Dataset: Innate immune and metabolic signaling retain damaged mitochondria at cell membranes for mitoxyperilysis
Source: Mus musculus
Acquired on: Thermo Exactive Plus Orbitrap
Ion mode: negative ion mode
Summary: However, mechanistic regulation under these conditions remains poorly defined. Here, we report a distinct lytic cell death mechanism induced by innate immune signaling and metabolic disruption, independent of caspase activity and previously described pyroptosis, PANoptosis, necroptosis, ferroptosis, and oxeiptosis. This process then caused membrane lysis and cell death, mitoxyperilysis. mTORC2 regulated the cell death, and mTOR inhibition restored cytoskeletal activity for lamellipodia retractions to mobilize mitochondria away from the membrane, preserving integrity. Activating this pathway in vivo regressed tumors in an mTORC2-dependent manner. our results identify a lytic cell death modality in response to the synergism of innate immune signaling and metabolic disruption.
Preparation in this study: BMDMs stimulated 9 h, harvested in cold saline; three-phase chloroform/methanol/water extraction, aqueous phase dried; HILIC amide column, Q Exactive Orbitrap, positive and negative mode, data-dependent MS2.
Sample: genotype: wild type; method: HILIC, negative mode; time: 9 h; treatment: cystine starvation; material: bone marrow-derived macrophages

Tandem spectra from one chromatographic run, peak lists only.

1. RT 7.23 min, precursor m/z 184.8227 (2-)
50.020 1
54.035 2
60.004 2
62.659 2
62.729 2
62.894 2
70.203 2
74.401 2
75.895 2
78.323 2
78.761 2
80.917 72
85.655 2
88.097 2
91.634 2
93.041 2
96.960 4
103.865 2
105.395 2
106.433 2
116.020 2
118.007 2
134.293 2
148.203 2
154.819 2
161.641 2
184.823 100

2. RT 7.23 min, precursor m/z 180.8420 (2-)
78.919 51
80.917 2
80.965 2
99.926 7
180.842 100

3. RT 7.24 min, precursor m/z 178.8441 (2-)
55.571 1
56.068 1
57.491 1
60.812 1
63.045 1
67.964 1
73.676 1
78.919 2
80.917 1
87.308 1
99.926 8
116.685 1
117.307 1
151.275 1
170.109 1
178.844 100

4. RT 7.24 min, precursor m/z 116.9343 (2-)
99.926 68
116.934 100

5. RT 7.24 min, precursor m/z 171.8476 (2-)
60.062 1
62.699 1
70.051 1
80.917 18
91.634 3
92.764 1
93.494 1
96.333 1
97.675 1
99.756 1
108.248 1
111.553 1
111.960 1
119.021 1
124.609 1
141.297 1
142.265 1
164.837 1
171.848 100
189.672 1
190.151 2

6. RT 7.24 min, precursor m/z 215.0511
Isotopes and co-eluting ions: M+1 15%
211.264 2
215.051 100

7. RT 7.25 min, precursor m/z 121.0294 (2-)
50.112 1
57.375 1
58.392 1
60.026 1
65.187 1
68.375 1
74.708 1
76.015 1
78.573 1
79.556 1
80.234 1
91.218 1
118.099 1
121.030 100
129.196 1
132.647 1
137.415 1

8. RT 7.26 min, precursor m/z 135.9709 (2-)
64.124 1
80.965 7
105.960 3
109.942 9
116.337 1
135.971 100
149.852 1

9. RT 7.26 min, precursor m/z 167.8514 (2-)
51.774 1
52.103 1
56.557 1
56.675 1
64.692 1
72.223 1
72.470 1
72.878 1
75.925 1
77.202 1
78.919 18
91.633 1
94.089 1
100.554 1
100.574 1
110.095 1
117.715 1
146.538 1
150.972 1
155.824 1
167.852 100
177.041 1

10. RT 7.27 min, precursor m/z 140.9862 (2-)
59.013 28
60.315 1
65.523 1
68.998 1
76.990 1
79.957 2
80.917 1
82.067 1
85.506 1
86.855 1
90.544 1
94.981 4
96.960 21
100.206 1
113.765 1
115.352 1
118.800 1
122.976 25
138.108 1
140.986 100

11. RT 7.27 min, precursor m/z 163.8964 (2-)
61.988 39
78.919 100
163.897 26

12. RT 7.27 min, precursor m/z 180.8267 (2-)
54.101 2
62.403 2
65.182 2
78.919 70
79.560 3
80.917 6
80.965 14
87.051 3
92.610 2
99.926 7
180.827 100
186.660 3

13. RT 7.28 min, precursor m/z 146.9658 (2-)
61.988 100
146.966 2

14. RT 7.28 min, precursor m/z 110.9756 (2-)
51.676 1
53.960 1
58.189 1
79.957 8
80.965 1
89.949 1
91.252 1
109.178 1
110.976 100
114.621 1
122.307 1
124.865 1

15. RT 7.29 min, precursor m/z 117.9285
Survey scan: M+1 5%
79.905 1
100.926 10
117.929 100

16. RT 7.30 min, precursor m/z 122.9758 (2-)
64.970 3
79.957 56
94.981 53
122.976 100

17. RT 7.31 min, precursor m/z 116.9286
99.926 10
116.929 100

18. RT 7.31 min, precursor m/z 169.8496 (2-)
70.064 1
75.399 1
78.919 5
80.917 11
80.985 1
87.570 1
94.765 1
98.625 1
112.743 1
118.744 1
121.232 1
129.040 1
131.681 1
135.200 1
140.548 1
141.264 1
143.482 1
160.599 1
169.850 100
180.986 1

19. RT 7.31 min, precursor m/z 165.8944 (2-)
61.988 46
79.957 30
80.917 100
80.965 6
100.040 2
102.056 10
106.981 23
124.008 9
138.020 4
165.894 15

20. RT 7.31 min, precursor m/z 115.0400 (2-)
71.013 25
71.050 100
97.029 12
97.931 18
115.040 72

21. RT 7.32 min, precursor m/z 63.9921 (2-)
63.962 1
63.992 100

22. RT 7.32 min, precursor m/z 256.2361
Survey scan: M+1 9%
74.985 1
105.034 2
135.172 1
138.127 1
141.860 1
182.189 1
232.033 1
256.236 100

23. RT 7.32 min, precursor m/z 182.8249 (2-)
52.238 1
72.481 2
78.919 33
79.177 2
80.917 38
85.176 2
93.338 2
105.830 2
112.986 4
118.633 2
138.531 2
166.056 2
182.825 100

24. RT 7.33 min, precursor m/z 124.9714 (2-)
58.769 2
62.704 2
66.966 2
67.408 1
77.170 1
79.957 3
80.216 1
81.953 48
86.836 2
94.981 2
96.686 2
96.977 48
96.985 8
96.993 16
105.236 2
124.972 100
127.139 1
131.390 2
131.543 1

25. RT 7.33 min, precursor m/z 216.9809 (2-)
78.918 3
89.972 2
91.661 2
93.035 14
96.960 6
137.025 100
167.861 2
172.991 2
188.923 2
213.959 2
216.981 13

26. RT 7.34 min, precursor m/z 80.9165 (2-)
80.917 100

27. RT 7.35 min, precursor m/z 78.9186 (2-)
78.919 100

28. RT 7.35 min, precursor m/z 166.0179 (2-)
61.988 8
79.957 10
80.917 18
80.965 2
100.040 1
102.056 2
106.981 7
124.008 4
138.020 1
166.018 100

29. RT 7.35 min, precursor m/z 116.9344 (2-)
99.926 100

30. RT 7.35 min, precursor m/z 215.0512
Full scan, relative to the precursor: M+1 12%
50.986 1
56.953 1
67.032 1
108.001 1
120.015 1
122.884 1
150.180 1
172.847 1
215.052 100

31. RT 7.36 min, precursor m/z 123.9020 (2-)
51.140 1
52.890 1
53.006 1
53.273 1
60.304 1
79.183 1
79.957 13
80.956 5
82.583 1
91.632 1
94.981 7
95.980 3
95.984 6
104.388 1
123.902 100

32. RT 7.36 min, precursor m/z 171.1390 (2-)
54.710 2
59.339 1
69.816 1
71.383 1
73.410 1
77.312 2
79.957 3
80.917 11
82.815 1
83.787 1
96.960 11
97.305 2
106.308 1
112.370 1
115.052 2
117.518 1
122.461 1
122.492 1
122.955 1
134.134 2
139.642 1
152.511 1
152.810 1
161.412 2
167.745 1
169.528 1
171.139 100
173.420 2

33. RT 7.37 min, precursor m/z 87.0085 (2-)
50.667 19
51.489 15
52.634 16
52.933 18
60.548 17
74.999 18
80.651 22
84.109 20
87.009 100

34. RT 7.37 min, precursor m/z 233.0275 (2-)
50.121 2
54.687 2
56.966 2
57.576 2
66.862 2
70.255 2
70.681 2
77.358 2
79.549 2
89.875 2
91.634 2
108.022 4
113.568 3
133.117 2
141.002 5
208.991 2
233.028 100
242.593 2

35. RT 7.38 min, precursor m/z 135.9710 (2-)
80.965 7
105.961 3
109.942 8
135.971 100

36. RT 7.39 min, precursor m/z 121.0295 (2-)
50.506 1
53.079 1
53.770 1
56.940 1
61.586 1
66.178 1
92.027 1
92.094 1
96.852 1
97.122 1
110.566 1
115.453 1
118.172 1
121.030 100

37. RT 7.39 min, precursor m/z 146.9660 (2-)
61.988 100

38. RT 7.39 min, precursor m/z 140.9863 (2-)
59.013 66
68.998 2
69.034 1
78.535 1
80.916 2
86.048 2
91.269 1
94.981 2
96.960 18
98.655 1
100.938 2
122.976 27
140.986 100
155.829 2

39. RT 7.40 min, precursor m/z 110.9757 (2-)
50.807 1
74.250 1
74.503 1
77.069 1
79.957 9
80.965 1
95.934 1
95.952 2
103.365 1
110.976 100
119.752 1
123.852 1
128.468 1

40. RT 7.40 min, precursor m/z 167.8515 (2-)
51.387 1
59.021 1
59.068 1
61.783 1
66.879 1
78.919 19
82.804 1
83.460 1
85.373 1
89.460 1
94.044 1
96.045 1
106.503 1
112.153 1
139.464 1
141.160 1
152.669 1
155.386 1
167.852 100

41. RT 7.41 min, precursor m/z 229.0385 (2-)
50.871 2
55.035 2
56.309 2
58.568 2
77.349 2
79.957 2
83.804 2
85.874 2
89.537 2
91.632 4
94.455 2
96.960 26
112.668 2
122.976 2
130.544 2
149.447 2
150.356 2
229.039 100
247.955 2

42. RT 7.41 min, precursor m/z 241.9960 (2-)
51.052 5
55.429 6
58.785 6
61.988 8
64.737 5
67.049 6
70.821 6
74.027 6
79.957 29
81.718 7
83.613 6
87.055 6
121.473 6
125.061 7
140.004 14
197.987 17
202.778 8
203.966 48
208.008 14
218.976 100
230.111 7
237.021 29
252.021 71
253.464 7
263.412 8
279.899 9
291.299 8
366.355 9

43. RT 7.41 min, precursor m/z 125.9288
56.980 3
57.975 2
86.977 2
125.929 100

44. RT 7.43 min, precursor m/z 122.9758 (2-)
64.970 2
79.957 56
94.981 51
122.976 100

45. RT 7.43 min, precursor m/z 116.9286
73.029 1
99.926 11
116.929 100

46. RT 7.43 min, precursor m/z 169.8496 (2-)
54.632 1
56.546 1
56.557 1
66.889 1
69.472 1
74.570 1
78.919 7
80.917 13
84.830 1
85.167 1
94.258 1
95.535 1
102.749 1
106.574 1
107.678 1
126.002 1
137.791 1
139.992 1
152.351 1
169.850 100

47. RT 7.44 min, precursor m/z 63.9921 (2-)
54.341 1
63.992 100

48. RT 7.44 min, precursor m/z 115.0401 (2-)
71.014 21
71.050 100
97.030 20
97.931 15
115.040 70

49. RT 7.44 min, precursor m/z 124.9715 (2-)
54.665 1
58.358 1
64.288 1
66.966 1
69.701 1
71.985 1
79.957 6
81.953 45
91.377 1
94.981 3
96.977 46
96.985 6
96.993 12
101.859 1
108.563 1
121.019 1
124.972 100

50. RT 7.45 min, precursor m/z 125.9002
55.986 1
56.980 1
125.900 100

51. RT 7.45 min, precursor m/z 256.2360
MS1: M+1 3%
53.957 2
61.988 2
92.869 2
108.855 2
120.972 2
122.939 2
126.918 2
142.880 2
155.935 2
156.971 2
168.852 2
256.236 100
